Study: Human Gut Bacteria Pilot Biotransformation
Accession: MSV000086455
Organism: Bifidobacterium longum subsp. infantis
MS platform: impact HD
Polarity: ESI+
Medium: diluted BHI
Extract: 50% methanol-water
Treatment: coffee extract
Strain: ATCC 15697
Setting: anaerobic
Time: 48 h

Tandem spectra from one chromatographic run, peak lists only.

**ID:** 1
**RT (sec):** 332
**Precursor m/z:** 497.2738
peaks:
104.9456 ... 3
107.9232 ... 2
128.9138 ... 3
132.9450 ... 2
164.8885 ... 2
186.9637 ... 4
253.0363 ... 2
309.1059 ... 4
343.2117 ... 2
385.1446 ... 3
441.2092 ... 30
442.2117 ... 10
497.2752 ... 100

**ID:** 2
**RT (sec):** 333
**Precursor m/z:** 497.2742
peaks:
104.9467 ... 1
128.9130 ... 1
186.9637 ... 2
235.0224 ... 1
268.9786 ... 1
309.1006 ... 2
353.0653 ... 1
364.1661 ... 1
385.1443 ... 2
421.2346 ... 1
441.2092 ... 29
442.2124 ... 8
443.2167 ... 1
497.2744 ... 100

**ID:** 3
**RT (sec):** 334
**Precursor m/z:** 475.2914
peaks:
147.0792 ... 3
251.0242 ... 100
252.0274 ... 14
253.0310 ... 2
307.0924 ... 99
308.0954 ... 20
325.1026 ... 2
363.1593 ... 95
364.1636 ... 22
365.1680 ... 2
419.2258 ... 7
420.2270 ... 2

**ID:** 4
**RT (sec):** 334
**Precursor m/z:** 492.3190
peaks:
104.9472 ... 5
147.0815 ... 3
174.9811 ... 3
186.9653 ... 7
251.0244 ... 28
307.0931 ... 61
308.0945 ... 12
363.1597 ... 100
364.1657 ... 19
365.1647 ... 5
419.2219 ... 17
420.2299 ... 7
441.2049 ... 12
475.2900 ... 4

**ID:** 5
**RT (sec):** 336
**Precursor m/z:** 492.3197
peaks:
104.9456 ... 8
186.9612 ... 4
244.9303 ... 4
251.0260 ... 29
307.0911 ... 46
308.0981 ... 10
363.1595 ... 100
364.1604 ... 17
365.1722 ... 4
385.1441 ... 4
409.2032 ... 3
419.2255 ... 11
441.2086 ... 16
475.2925 ... 5

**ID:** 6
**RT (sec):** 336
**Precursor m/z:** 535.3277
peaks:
228.9607 ... 5
251.0220 ... 13
252.0280 ... 3
307.0919 ... 38
308.0964 ... 9
363.1600 ... 64
364.1609 ... 15
419.2265 ... 27
420.2265 ... 5
441.2086 ... 16
442.2130 ... 3
497.2752 ... 100
498.2778 ... 21
515.2912 ... 3

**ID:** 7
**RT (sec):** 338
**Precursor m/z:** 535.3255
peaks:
104.9463 ... 5
128.9127 ... 6
228.9601 ... 17
251.0250 ... 13
282.2602 ... 6
307.0924 ... 30
308.0876 ... 7
363.1587 ... 81
364.1628 ... 12
419.2266 ... 29
441.2065 ... 17
475.2938 ... 11
497.2748 ... 100
498.2802 ... 20

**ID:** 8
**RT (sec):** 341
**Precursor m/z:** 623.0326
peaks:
228.9590 ... 7
331.9377 ... 9
351.9453 ... 7
393.9603 ... 20
413.9660 ... 13
415.9644 ... 11
455.9796 ... 19
475.9879 ... 19
477.9812 ... 34
478.9866 ... 7
540.0029 ... 86
541.0073 ... 11
558.0134 ... 37
623.0319 ... 100

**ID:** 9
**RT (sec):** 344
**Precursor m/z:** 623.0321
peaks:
228.9604 ... 7
291.9207 ... 4
331.9384 ... 8
393.9606 ... 15
413.9648 ... 7
415.9627 ... 11
455.9800 ... 12
457.9820 ... 4
475.9939 ... 15
477.9839 ... 32
540.0031 ... 82
541.0032 ... 9
558.0159 ... 35
623.0324 ... 100

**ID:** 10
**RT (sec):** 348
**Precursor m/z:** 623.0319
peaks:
228.9594 ... 10
289.9219 ... 6
351.9463 ... 10
373.9530 ... 6
393.9587 ... 13
413.9673 ... 13
415.9653 ... 11
455.9782 ... 15
475.9892 ... 14
477.9855 ... 25
540.0022 ... 81
541.0089 ... 9
558.0120 ... 28
623.0319 ... 100

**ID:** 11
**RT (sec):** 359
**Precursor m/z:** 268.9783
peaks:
104.9470 ... 100
105.9506 ... 7
122.9615 ... 5
128.9135 ... 10
184.8608 ... 6
186.9654 ... 21
200.1168 ... 4

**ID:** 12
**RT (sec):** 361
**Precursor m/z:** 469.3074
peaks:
104.9481 ... 12
184.8583 ... 32
186.9659 ... 5
209.0536 ... 5
467.2471 ... 7
469.3065 ... 100

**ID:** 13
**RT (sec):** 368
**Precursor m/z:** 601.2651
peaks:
104.9486 ... 3
184.8578 ... 12
186.9593 ... 4
197.0469 ... 4
207.0243 ... 3
266.8675 ... 4
302.8420 ... 4
519.2571 ... 100
520.2621 ... 43
521.2538 ... 7

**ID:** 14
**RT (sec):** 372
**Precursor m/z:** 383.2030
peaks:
104.9466 ... 18
160.9989 ... 6
184.8574 ... 54
209.0511 ... 6
221.0966 ... 6
237.0880 ... 8
301.1949 ... 100
302.1949 ... 17
381.1740 ... 7

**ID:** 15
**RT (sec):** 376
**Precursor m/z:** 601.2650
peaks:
123.0384 ... 4
124.0444 ... 4
184.8589 ... 24
185.8589 ... 5
186.9648 ... 5
228.9562 ... 6
266.8717 ... 7
301.1979 ... 4
346.7748 ... 5
519.2560 ... 100
520.2628 ... 41
521.2766 ... 5
599.3180 ... 4

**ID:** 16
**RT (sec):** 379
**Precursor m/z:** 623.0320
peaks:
289.9209 ... 9
331.9384 ... 8
351.9475 ... 7
393.9599 ... 15
413.9716 ... 8
415.9641 ... 12
455.9780 ... 12
475.9872 ... 26
477.9823 ... 45
478.9731 ... 7
540.0017 ... 86
541.0054 ... 13
558.0131 ... 32
623.0316 ... 100

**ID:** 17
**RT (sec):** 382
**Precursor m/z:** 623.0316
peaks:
184.8580 ... 13
331.9375 ... 6
351.9476 ... 8
391.9654 ... 6
393.9622 ... 16
413.9668 ... 12
415.9644 ... 15
455.9809 ... 12
475.9849 ... 16
477.9827 ... 28
540.0028 ... 84
541.0105 ... 8
558.0167 ... 32
623.0318 ... 100

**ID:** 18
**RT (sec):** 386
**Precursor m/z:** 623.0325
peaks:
184.8591 ... 9
289.9233 ... 7
331.9355 ... 8
351.9451 ... 12
393.9592 ... 19
413.9689 ... 12
415.9615 ... 13
455.9778 ... 15
475.9888 ... 21
477.9820 ... 31
540.0015 ... 78
541.0060 ... 7
558.0151 ... 31
623.0322 ... 100

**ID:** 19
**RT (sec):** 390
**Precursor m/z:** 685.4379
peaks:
184.8563 ... 10
266.8734 ... 2
346.7752 ... 4
446.7032 ... 3
483.2570 ... 2
509.6792 ... 3
519.2606 ... 12
520.2577 ... 6
683.6588 ... 2
685.4363 ... 100

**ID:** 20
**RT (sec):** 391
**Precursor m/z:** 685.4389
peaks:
80.8971 ... 2
184.8587 ... 7
266.8754 ... 2
284.7953 ... 5
346.7734 ... 4
446.7099 ... 2
519.2556 ... 12
520.2564 ... 4
521.2645 ... 2
671.4767 ... 2
683.2788 ... 2
685.4369 ... 100

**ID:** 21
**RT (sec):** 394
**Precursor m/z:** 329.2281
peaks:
80.8961 ... 7
104.9458 ... 12
149.0229 ... 8
184.8580 ... 100
185.8575 ... 20
197.0510 ... 5
327.3651 ... 7
329.2275 ... 20

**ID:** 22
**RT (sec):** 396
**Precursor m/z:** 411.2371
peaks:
104.9497 ... 16
175.0015 ... 5
184.8576 ... 29
185.8555 ... 7
223.0676 ... 5
329.2270 ... 100
330.2307 ... 17
331.2316 ... 6
353.0737 ... 5
409.2085 ... 7

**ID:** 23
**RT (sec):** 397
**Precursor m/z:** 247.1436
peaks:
107.0149 ... 6
124.0455 ... 100
148.0502 ... 33
166.9747 ... 5
184.8587 ... 17

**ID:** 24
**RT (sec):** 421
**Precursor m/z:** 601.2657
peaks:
80.8970 ... 2
184.8593 ... 21
193.0528 ... 2
242.8239 ... 4
266.8731 ... 9
284.7968 ... 5
346.7780 ... 2
519.2573 ... 100
520.2627 ... 38
521.2606 ... 6
598.3566 ... 3
599.4489 ... 4

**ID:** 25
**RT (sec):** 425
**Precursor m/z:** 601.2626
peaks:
107.9218 ... 3
162.8739 ... 2
184.8586 ... 22
185.8599 ... 3
186.9602 ... 2
284.7963 ... 4
346.7753 ... 4
519.2568 ... 100
520.2610 ... 30
521.2745 ... 5
599.5341 ... 2

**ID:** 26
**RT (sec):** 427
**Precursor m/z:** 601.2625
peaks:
104.9462 ... 6
184.8588 ... 13
185.8567 ... 5
226.8515 ... 2
266.8713 ... 3
273.1287 ... 2
284.7948 ... 6
342.7666 ... 2
346.7736 ... 2
519.2578 ... 100
520.2633 ... 22
521.2659 ... 4
599.4648 ... 2
599.5141 ... 2

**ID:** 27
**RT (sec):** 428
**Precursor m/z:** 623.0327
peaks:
184.8556 ... 36
290.9127 ... 6
346.7738 ... 8
353.9388 ... 11
393.9611 ... 10
413.9708 ... 7
415.9580 ... 11
455.9839 ... 8
475.9833 ... 11
477.9810 ... 27
494.0027 ... 7
540.0012 ... 67
558.0151 ... 17
623.0325 ... 100

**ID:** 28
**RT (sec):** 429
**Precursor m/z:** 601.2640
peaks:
104.9477 ... 4
107.9241 ... 3
175.0003 ... 2
184.8582 ... 13
186.9651 ... 5
266.8668 ... 2
519.2557 ... 100
520.2632 ... 36
521.2628 ... 3
543.4674 ... 2

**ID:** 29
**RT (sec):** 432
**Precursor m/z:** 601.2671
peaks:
104.9460 ... 6
128.9134 ... 3
137.0197 ... 3
144.9462 ... 2
175.0014 ... 2
176.0362 ... 2
184.8570 ... 13
186.9649 ... 5
226.8520 ... 2
284.7859 ... 3
519.2578 ... 100
520.2611 ... 41
521.2670 ... 5
599.5120 ... 3

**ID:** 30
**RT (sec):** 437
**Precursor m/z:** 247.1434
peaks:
80.8978 ... 7
104.9457 ... 6
124.0452 ... 100
125.0478 ... 5
148.0512 ... 40
165.0780 ... 7
184.8583 ... 24
